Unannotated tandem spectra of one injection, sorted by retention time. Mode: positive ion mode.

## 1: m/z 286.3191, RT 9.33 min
98.1066 13
103.0748 10
139.9810 10
141.1703 9
149.0919 8
149.1284 10
153.1338 9
172.9637 8
184.8895 9
187.0092 9
197.1262 10
199.1546 9
213.1296 10
220.9368 20
228.2395 8
234.9302 11
241.1331 10
258.2717 9
263.1275 9
265.1946 8
284.2582 8
284.2930 100

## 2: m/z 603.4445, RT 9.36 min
117.0842 21
183.1129 21
226.9483 22
230.0864 20
235.1296 20
239.1282 19
255.1337 26
311.2015 21
325.1810 19
341.2083 20
362.2214 20
363.2100 20
367.2496 20
375.2101 100
376.2171 51
376.2602 20
432.7740 26
467.5563 24
499.3795 27
503.4105 20
517.3042 21
553.3902 36
571.3868 40
572.3939 22
599.3493 21
600.3931 33
601.3815 24
601.4146 26

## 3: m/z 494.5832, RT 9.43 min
139.0286 12
151.0309 20
158.9663 16
178.0557 17
179.0660 100
213.0704 17
219.1011 11
225.0713 16
226.9454 16
242.2800 31
303.2643 19
309.1898 12
325.1682 12
379.2188 14
381.2950 20
389.2997 23
397.3053 11
413.3411 12
445.4354 11
446.3684 12
453.3381 15
455.1221 14
457.1290 15
457.3198 13
475.3351 16
476.3268 21
491.3608 17
492.5522 16

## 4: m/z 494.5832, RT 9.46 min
151.0339 37
151.0769 16
164.0800 14
173.0790 13
179.0657 100
180.0703 20
189.0892 13
196.0706 29
225.0697 27
226.9486 21
237.0830 14
262.1182 12
303.2655 34
336.9712 12
368.7047 14
383.2109 15
389.2997 21
429.2910 17
444.3493 13
451.3176 34
455.1259 13
457.2295 14
459.3402 29
460.3434 17
475.3368 31
476.3355 18
491.3035 13
492.3304 16

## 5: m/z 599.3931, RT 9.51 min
155.0829 35
173.9754 46
186.8812 32
201.0846 50
225.0511 41
226.9525 78
235.1253 39
346.1519 41
363.1935 34
364.2100 40
370.1732 40
389.1634 34
407.2434 50
435.6646 49
461.8710 42
488.2269 40
489.2477 43
505.1892 33
529.4432 37
534.2675 38
537.3820 33
543.3013 100
553.3900 36
556.3515 33
570.3503 34
581.3427 55
595.5446 44
596.3512 33

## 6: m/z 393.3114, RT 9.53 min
123.0408 10
149.0934 10
150.0950 8
165.0849 9
177.1227 29
193.0786 7
193.1145 7
221.1493 8
222.1561 18
250.1874 16
251.1595 8
262.1932 8
263.1592 11
265.1802 10
277.1770 9
279.1907 13
280.1978 8
290.1817 9
291.1922 100
292.1940 19
293.1910 8
319.2202 19
355.2582 8
359.2902 7
371.2934 8
375.2844 29
391.2513 7
391.2838 18

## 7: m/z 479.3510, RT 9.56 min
163.0766 3
167.0701 5
168.0724 3
179.0662 29
192.1082 8
194.0892 7
205.0855 5
206.0907 13
207.0985 100
208.0984 9
235.0993 5
241.1075 10
261.2187 5
266.1048 3
266.2589 3
347.2563 15
378.3363 4
405.3336 6
415.2699 4
427.3218 7
430.3291 4
437.3069 6
443.3108 4
445.3230 7
446.3343 9
446.3861 4
460.3583 4
477.3487 8

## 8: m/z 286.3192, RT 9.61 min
122.0524 73
224.1410 77
244.8930 68
267.2052 55
268.3018 79
275.0565 73
284.2903 98
284.3254 100

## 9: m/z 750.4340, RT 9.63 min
226.9503 7
233.1617 3
335.1354 3
346.8003 3
349.2026 3
373.2572 3
393.2952 7
466.5282 3
475.3351 3
611.7603 4
688.1718 4
693.3504 4
695.3633 3
706.5096 3
707.9917 3
709.3782 100
710.1965 4
710.3812 58
711.3795 57
712.3801 34
713.3859 4
713.4871 4
714.6431 3
727.4111 3
746.4722 4
746.8490 5
747.5099 4
748.8456 5

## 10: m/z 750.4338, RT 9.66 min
153.1270 3
162.0967 3
226.9464 4
235.1294 4
307.2591 3
385.2306 4
393.2994 5
394.3007 4
401.1014 3
494.5728 4
501.3172 3
523.3173 3
681.3985 3
693.3578 3
694.3572 9
707.6717 3
708.3072 3
708.6304 3
709.3837 100
710.3845 62
711.3817 61
712.3868 19
713.3826 7
714.3937 4
747.4266 3
747.4787 3
748.4838 3
748.8359 3

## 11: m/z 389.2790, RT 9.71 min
138.1309 64
155.1075 72
161.1264 75
217.9766 58
220.1566 73
222.1427 56
235.1309 100
369.2076 61
369.3032 73
369.3800 58
374.3154 55
387.2560 63
387.2842 59

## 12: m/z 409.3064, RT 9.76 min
109.0680 14
113.0982 14
118.9630 15
119.0803 12
123.1201 14
153.1336 15
157.0085 22
159.1131 11
176.0211 15
183.0884 16
185.1328 22
193.1970 14
217.2049 12
225.2151 11
231.2045 12
241.0998 30
242.1060 18
269.1861 12
308.2715 12
325.1970 100
326.2016 33
360.3096 12
363.2739 16
365.2835 13
369.3193 22
389.3387 19
393.3107 17
407.3079 16

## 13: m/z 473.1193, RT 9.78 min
97.1018 4
116.0519 8
128.1438 7
128.1680 3
130.0700 4
132.0867 3
158.9612 3
172.1140 17
195.1028 4
205.0201 3
210.1128 4
214.1364 4
253.2142 3
254.0352 3
266.9383 3
268.0244 4
283.2143 4
286.0309 3
366.3199 3
390.0283 3
393.2919 5
431.2962 5
431.4008 3
434.1834 5
445.5458 3
470.7384 3
471.1043 100
471.3313 4

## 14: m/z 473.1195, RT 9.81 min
116.0497 7
117.9648 2
121.1027 3
128.1406 5
135.1167 3
164.9777 3
167.0730 3
172.1125 30
174.1072 4
187.0776 2
207.0963 3
245.0405 3
257.1124 3
286.0352 4
288.0390 3
298.9251 3
357.1368 3
393.2780 3
402.3453 3
425.3457 3
429.2854 3
433.2966 3
453.5220 3
455.3084 4
457.3233 2
471.1048 100
471.2421 3
471.3344 5

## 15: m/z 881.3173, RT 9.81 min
135.0080 10
155.0836 9
158.9644 10
172.1140 18
185.0144 11
192.0651 10
200.9483 10
224.0883 10
226.9563 9
263.1635 13
275.9562 9
286.0427 12
288.9205 9
362.9453 10
363.1690 10
399.2134 10
403.2241 9
459.2879 12
463.3105 9
465.3478 11
471.1031 100
472.1092 25
473.1044 86
474.1059 16
475.0957 17
481.3479 9
493.3400 9
832.8391 9

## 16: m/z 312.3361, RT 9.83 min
98.9564 31
107.0862 31
111.1192 25
116.9639 44
137.1324 27
139.9884 35
143.1380 31
160.9759 32
175.9532 28
178.0079 37
193.1535 26
202.8996 26
234.2357 25
235.1261 27
237.0956 26
243.1778 27
250.8921 25
275.0578 28
277.1579 30
277.2209 32
295.1861 30
296.3019 30
310.2748 38
310.3066 100

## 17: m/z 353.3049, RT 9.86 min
101.0001 37
123.1217 36
129.0710 53
135.9763 40
137.1253 37
141.1067 39
154.0566 44
154.8011 39
203.1777 36
218.2159 50
225.0716 49
247.3013 38
250.7594 38
275.1584 40
283.2513 37
289.1810 36
290.8962 37
294.8542 37
295.2850 52
297.2858 41
307.2610 41
312.1552 56
313.2933 45
314.2949 38
322.2543 36
330.4088 41
331.3006 89
351.2815 100

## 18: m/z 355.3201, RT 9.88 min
82.9961 4
95.0300 3
115.0685 4
127.0728 3
143.0614 4
143.1019 5
147.1081 3
154.0934 4
167.1369 4
167.1781 5
207.0626 4
216.9225 3
229.1846 4
274.0544 3
288.9217 4
295.2776 5
298.1747 4
302.3064 4
304.0704 4
308.2146 4
313.2895 9
331.3087 5
332.3000 3
339.0896 4
349.2361 4
352.1434 4
353.1883 4
353.2911 100

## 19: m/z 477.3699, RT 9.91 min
72.9294 20
137.0549 17
149.1330 21
152.0371 17
179.0656 43
180.0739 19
181.1224 17
188.1348 18
206.0954 17
209.1095 20
225.1137 18
247.1378 21
249.1054 33
270.9787 17
338.1845 17
364.2041 17
368.0239 18
435.2622 28
435.3163 18
443.3419 19
459.3361 33
460.3404 23
463.3433 18
470.2106 19
474.2418 19
474.2873 32
475.0955 66
475.3170 100

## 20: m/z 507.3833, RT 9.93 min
107.0446 34
139.1109 37
159.0919 34
176.9996 34
179.0658 36
213.0364 33
219.1130 42
225.0733 97
319.1880 39
362.8153 45
363.2515 35
374.1895 36
375.2914 40
401.2533 41
403.3206 37
441.2948 62
459.3458 34
464.2762 46
465.3238 41
474.3243 34
487.5101 38
489.3532 92
495.8204 44
504.3202 58
504.3528 34
505.2924 52
505.3424 100
505.3790 66

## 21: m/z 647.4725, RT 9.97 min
109.0662 38
121.0654 42
175.1073 36
178.0582 35
217.1176 41
247.1229 38
249.1043 46
263.1257 39
292.1093 38
300.1650 46
301.1763 41
302.0301 40
345.2459 40
347.1865 36
351.1139 36
357.2457 46
362.9232 38
437.1706 44
442.8624 39
461.2744 50
499.3645 40
515.3348 56
559.3816 39
583.2915 39
588.0457 47
597.4124 36
628.5031 100
644.4407 50

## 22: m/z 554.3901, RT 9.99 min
135.0541 48
148.0925 62
200.1533 46
241.0376 51
241.1890 44
254.2733 54
297.3303 56
321.2367 57
470.2896 51
472.2772 48
472.5714 44
479.2494 54
498.2532 47
507.2905 45
518.2923 51
523.1430 45
533.2292 53
535.9214 46
538.3939 56
539.3365 62
543.8852 57
544.4052 57
551.4594 56
551.8142 53
551.9014 58
552.3090 100
552.3934 78
552.6374 51

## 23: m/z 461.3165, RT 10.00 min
166.0582 58
173.1419 59
203.1407 73
226.9496 100
235.1280 42
237.1076 66
281.2883 58
340.2309 80
363.2527 59
376.9946 55
383.3241 59
401.3037 70
403.2798 58
415.9930 72
459.2990 73
459.3452 84

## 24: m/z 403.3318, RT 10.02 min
52.9732 9
113.9099 7
149.0915 15
150.0973 10
175.1134 12
221.1194 8
234.1529 7
260.2119 18
262.2203 12
272.2124 7
289.2155 10
301.2119 100
302.2122 38
303.2271 51
329.2504 9
337.8153 7
359.3248 8
365.3242 10
383.3184 8
385.3080 25
386.3143 19
387.3204 17
389.3163 17
390.3188 8
400.3265 7
401.2166 9
401.2905 9
401.3498 10

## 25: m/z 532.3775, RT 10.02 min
137.0971 63
159.0971 54
179.1378 72
185.0438 61
189.0917 66
205.0455 58
214.1099 52
233.0213 49
235.1315 54
267.1136 68
281.1310 58
351.1992 73
358.2692 61
396.2311 59
417.2884 54
461.2896 94
462.2992 52
471.3557 51
471.8008 54
479.3489 56
492.3001 48
493.3376 58
496.1887 52
521.8638 58
529.4526 76
530.2131 63
530.2877 79
530.3248 100

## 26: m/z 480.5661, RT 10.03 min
133.0629 11
180.0714 8
221.1123 7
242.2965 10
249.1070 8
255.1178 10
309.2463 9
360.4311 8
373.3086 9
377.2144 8
386.9444 9
396.2276 8
403.3272 8
404.3111 7
405.3283 9
407.2741 8
433.3580 8
439.3157 100
440.3174 36
441.3337 9
445.2723 7
455.9871 8
457.3439 8
461.3025 7
463.3254 9
477.3493 16
478.2931 7
478.3524 18

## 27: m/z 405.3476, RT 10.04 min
117.0217 13
125.0370 10
149.0903 32
221.1206 10
232.1784 10
237.1838 10
245.1894 14
247.1717 11
247.2010 10
258.1884 11
262.2247 43
263.2310 18
273.1811 12
277.2155 12
279.2246 10
291.2281 42
301.2126 25
302.2153 22
303.2267 100
304.2277 18
304.2557 14
360.2950 10
385.3094 12
387.3224 42
389.3090 10
390.3063 10
403.2746 31
403.3175 44

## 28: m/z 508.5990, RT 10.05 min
140.0680 40
165.0898 45
173.0892 43
179.0658 45
180.1141 44
199.1152 66
202.1317 41
205.1196 48
207.1026 45
219.1190 47
253.1600 47
256.3113 55
285.3011 47
293.0995 41
294.1568 48
302.1713 48
302.2232 53
362.9330 44
399.1925 41
407.3087 46
423.2332 40
454.3351 41
459.1929 49
467.3477 47
474.2941 59
480.3105 46
490.5518 47
506.5658 100

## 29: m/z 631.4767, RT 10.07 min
90.9780 20
145.1062 18
158.9644 16
173.1282 19
190.0889 16
193.0780 18
226.9518 38
259.2829 16
271.1653 18
288.1688 16
292.1831 17
329.2324 31
362.9251 42
374.7937 17
375.2164 100
430.9176 42
493.3450 30
498.8880 29
499.8966 17
515.3339 21
516.3258 16
527.4034 20
530.3954 17
598.3896 43
598.8994 17
599.3530 18
628.4595 17
629.4415 27

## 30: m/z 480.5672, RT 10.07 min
176.0712 47
185.0163 51
235.1219 51
236.2892 47
240.1013 45
244.0279 46
257.2997 41
373.2617 51
401.2906 33
401.3302 45
437.2273 49
439.3101 100
464.3503 59
464.4832 42
477.3492 100
478.1938 53
478.3629 54

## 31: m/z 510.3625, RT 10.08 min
107.0836 7
222.0718 7
228.7836 7
257.2429 17
268.2952 7
343.3058 7
371.1574 7
379.3156 8
381.1319 8
433.2369 9
449.3251 9
461.1776 7
465.1312 7
478.3462 7
487.3444 8
490.5432 7
492.5544 7
499.3449 7
499.8343 12
500.2171 9
507.3201 10
507.3582 9
507.3886 9
507.8492 8
508.3097 11
508.3595 18
508.5799 100
508.7691 8

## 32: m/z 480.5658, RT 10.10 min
133.0259 98
135.9666 100
147.0717 100
180.9831 74
192.1030 77
197.0784 94
217.1551 85
243.1737 74
256.2932 98
256.3174 98
263.1529 83
282.1627 96
285.2638 81
310.1425 96
334.9383 98
345.2301 83
348.2804 77
409.3568 81
417.3365 77
439.3066 55
457.0787 72
477.3136 68
478.3514 70
478.4921 62
478.5294 55

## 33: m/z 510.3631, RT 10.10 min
98.1025 7
134.0932 7
171.0604 7
173.0236 7
210.1151 7
219.1777 7
226.9509 7
227.0679 7
229.2114 7
236.1333 6
254.2820 7
257.2402 10
269.3004 6
276.1569 7
306.9017 8
375.2950 6
440.7180 6
442.3532 8
444.3649 7
467.3060 7
469.3325 18
499.3318 7
499.8434 7
500.8407 6
507.3131 8
508.3847 13
508.5772 100
508.8484 7

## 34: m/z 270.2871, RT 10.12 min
142.0729 94
191.9987 100
252.2672 55
268.1493 96

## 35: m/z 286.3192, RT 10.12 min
114.0907 88
147.1131 80
163.1445 100
192.8767 84
261.8981 78
268.2824 76
284.2933 84

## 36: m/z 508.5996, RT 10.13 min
125.0149 48
130.1653 52
138.0637 64
149.0653 50
166.0555 48
179.1513 56
185.0927 59
194.9221 62
211.1180 62
293.1407 60
302.1855 59
339.6913 62
404.2114 53
433.3294 48
441.3235 51
446.8954 50
459.3769 57
461.1618 52
463.2607 51
469.2324 49
469.3245 77
470.3276 50
472.3418 48
474.2861 49
478.3128 51
505.3746 100
505.8029 49
506.3621 94

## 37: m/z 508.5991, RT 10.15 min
131.0821 64
139.0736 71
179.1087 78
208.1010 62
218.0071 62
222.0103 62
245.0184 60
273.1692 62
285.1906 66
293.1715 79
306.8923 59
311.1501 78
357.2778 64
371.1509 72
373.1706 71
373.7168 76
375.2883 79
410.3653 69
411.4789 76
443.3178 69
447.3542 64
465.3259 79
469.3186 100
475.8219 90
505.3482 60
506.2643 60
506.3676 45
506.5491 53

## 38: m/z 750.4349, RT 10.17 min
226.9493 2
255.1429 2
289.1293 2
305.1856 1
369.1625 1
452.2328 1
521.2175 1
548.7497 1
615.4608 1
653.3223 1
693.3414 5
695.3549 1
696.3504 2
709.3783 100
710.3817 60
710.4888 2
711.3787 55
711.5043 2
712.3815 27
713.3871 7
714.2113 2
714.3841 2
717.0306 1
746.8483 2
747.1793 1
747.5099 2
747.6364 1
748.4996 1

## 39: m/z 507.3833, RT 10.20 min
110.0303 14
167.0648 12
179.0648 99
180.0725 11
191.1083 11
192.1096 33
206.0868 17
207.0955 67
208.1060 14
217.0809 10
219.0862 10
223.0909 13
224.0962 10
237.1101 13
247.0875 12
253.1056 11
265.1016 20
357.2719 19
360.3320 10
375.2828 27
387.3210 17
433.3685 21
441.3315 24
442.3381 14
473.3589 100
474.3618 23
489.3521 11
505.3388 18

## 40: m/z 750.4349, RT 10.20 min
143.0682 2
319.2836 2
328.9222 2
331.1495 2
362.9096 2
387.2026 3
425.3069 2
495.5759 2
514.7801 2
570.9626 2
631.4135 2
632.5999 2
653.3083 5
681.5761 3
693.3475 6
694.3535 3
695.3506 3
696.3499 3
709.3768 100
710.2535 3
710.3812 62
711.3766 77
712.3815 27
713.1705 3
713.3811 5
714.3787 2
716.4625 2
733.4504 2

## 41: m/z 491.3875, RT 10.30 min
161.1271 23
179.0599 21
184.0731 24
200.8859 22
207.0978 21
225.1111 21
237.1135 19
249.1100 54
250.1071 20
250.8789 23
270.3135 36
271.3279 26
272.8072 21
301.1453 25
358.3183 22
361.1911 53
413.2624 100
414.2631 59
414.3704 24
441.8645 20
447.3918 30
448.3353 22
473.2894 21
473.3221 67
474.3201 26
488.3293 34
489.0369 21
489.2857 24

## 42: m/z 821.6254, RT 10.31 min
133.0675 5
201.1539 6
209.8906 4
211.0687 5
218.9189 5
226.9482 8
265.1558 6
300.2440 4
362.9268 5
364.1249 5
411.3130 6
413.2650 26
414.2659 6
428.9279 4
429.2376 100
429.2976 57
430.2406 45
430.2997 22
430.9033 6
431.2353 10
431.3091 9
431.3512 8
433.2841 5
433.3208 9
434.3449 6
436.8331 5
566.8956 5
757.0114 5

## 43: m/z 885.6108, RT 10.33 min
226.9479 2
301.1417 3
302.1435 1
362.9266 2
413.2651 35
414.2693 7
415.2701 1
491.3683 5
492.3752 2
492.5465 1
493.3531 2
494.5659 37
495.3001 100
495.5698 19
496.3014 36
496.5734 3
497.3063 4
498.9036 1
513.3059 1
536.3171 1
537.3746 1
881.5933 1

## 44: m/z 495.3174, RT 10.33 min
108.0801 56
167.0320 44
172.1171 41
176.9791 57
178.9759 49
179.0638 46
194.9614 45
243.0569 42
243.2874 51
252.9772 40
283.2818 40
287.9608 39
327.0963 41
343.2523 39
361.2791 54
388.1210 47
400.7981 41
413.2641 100
427.0801 42
454.2094 43
455.3342 40
471.7979 53
474.3261 51
475.3037 45
475.3844 46
488.4485 42
492.4862 59
492.5497 81

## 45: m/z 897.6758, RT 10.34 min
120.0559 2
179.0668 20
180.0687 2
192.1091 3
205.0817 2
206.0891 5
207.0977 24
208.1010 4
247.0888 2
265.1036 11
267.1014 1
301.1374 2
302.1494 1
375.2829 4
376.2821 2
413.2665 17
414.2631 6
435.3006 2
473.3080 2
506.5742 2
507.3651 100
508.3687 32
508.5789 5
509.3699 10
509.5845 3
510.3814 3
511.2679 3
661.3011 3

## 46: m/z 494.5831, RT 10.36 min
102.0672 31
105.0323 24
180.0667 26
181.0884 20
221.1101 25
234.9767 30
235.0255 21
242.2836 45
266.0973 23
268.2966 21
270.3150 27
290.8015 26
345.8570 28
362.1877 24
381.7986 22
404.3204 20
409.0849 25
413.2693 100
414.2736 83
429.2349 21
433.2848 24
451.3168 22
453.2216 23
475.3324 22
476.8524 24
491.6562 22
492.3652 33
492.5388 23

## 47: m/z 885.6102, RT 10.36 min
191.1011 2
224.0260 2
263.1218 2
270.2007 2
288.9615 2
289.2525 2
301.1385 4
346.2494 2
399.7429 2
413.2673 20
414.2712 5
430.9120 2
491.3723 6
492.3793 3
493.3368 2
494.4988 3
494.5648 100
494.8699 2
495.2997 53
495.5680 39
495.6584 2
496.3022 17
496.5735 9
497.3141 5
497.3591 2
498.2407 2
498.8851 3
610.9355 2

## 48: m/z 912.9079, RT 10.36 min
214.1339 1
223.0975 1
225.0738 2
226.0750 2
226.9490 2
237.7858 1
371.8345 1
413.2686 2
414.2572 1
429.3207 1
430.9196 2
515.3701 1
519.3640 1
520.5751 2
521.3852 3
522.3830 2
522.4592 2
522.5972 100
523.5176 1
523.5986 34
523.6706 2
524.3230 1
524.4346 1
524.6035 10
747.4929 1
763.5552 1
823.2751 2
909.6107 1

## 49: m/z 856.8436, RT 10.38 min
149.1285 3
215.0577 4
226.9500 4
228.9529 3
235.1254 3
242.8423 3
243.9478 3
301.1556 3
320.8692 3
329.2410 3
333.2402 3
334.2583 4
344.9721 3
365.1551 3
408.8425 3
413.2636 8
414.2724 8
429.2393 3
442.2246 3
460.2177 4
466.5331 100
467.5381 33
468.5377 9
469.3299 12
469.5559 4
482.3041 3
597.4802 3
770.4493 3

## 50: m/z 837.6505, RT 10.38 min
109.1015 5
158.9603 5
171.0009 5
191.0154 6
226.9490 11
289.2464 5
301.1409 12
412.9174 6
413.2647 100
414.2683 22
415.2707 11
430.9091 8
431.9218 9
445.3258 6
447.3390 15
448.3269 6
449.3670 5
451.3722 30
452.3143 5
452.3759 7
453.3223 5
454.2815 5
455.3587 5
500.3254 6
566.8861 11
634.8829 11
653.4207 6
674.4419 5

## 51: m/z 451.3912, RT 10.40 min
121.0633 1
137.0881 2
151.0712 2
153.0874 1
158.9670 1
160.9657 1
189.0156 1
205.1401 2
289.2470 2
290.2585 1
301.1444 1
319.2211 1
325.2880 1
334.9360 2
360.3300 1
362.9454 2
364.0421 1
378.2211 1
383.2855 2
388.3146 1
413.1762 2
413.2654 100
414.2691 15
417.3779 2
420.8587 2
449.2971 1
449.3112 2
449.3539 2

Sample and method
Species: Cyanobacteria
Instrument: maXis
Preparation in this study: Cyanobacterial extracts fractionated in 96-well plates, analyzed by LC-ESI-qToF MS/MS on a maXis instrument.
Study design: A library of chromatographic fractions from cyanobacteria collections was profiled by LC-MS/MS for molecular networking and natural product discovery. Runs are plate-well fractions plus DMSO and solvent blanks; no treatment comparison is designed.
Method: LC-ESI-qToF MS/MS, maXis
Title: Cyanobacteria
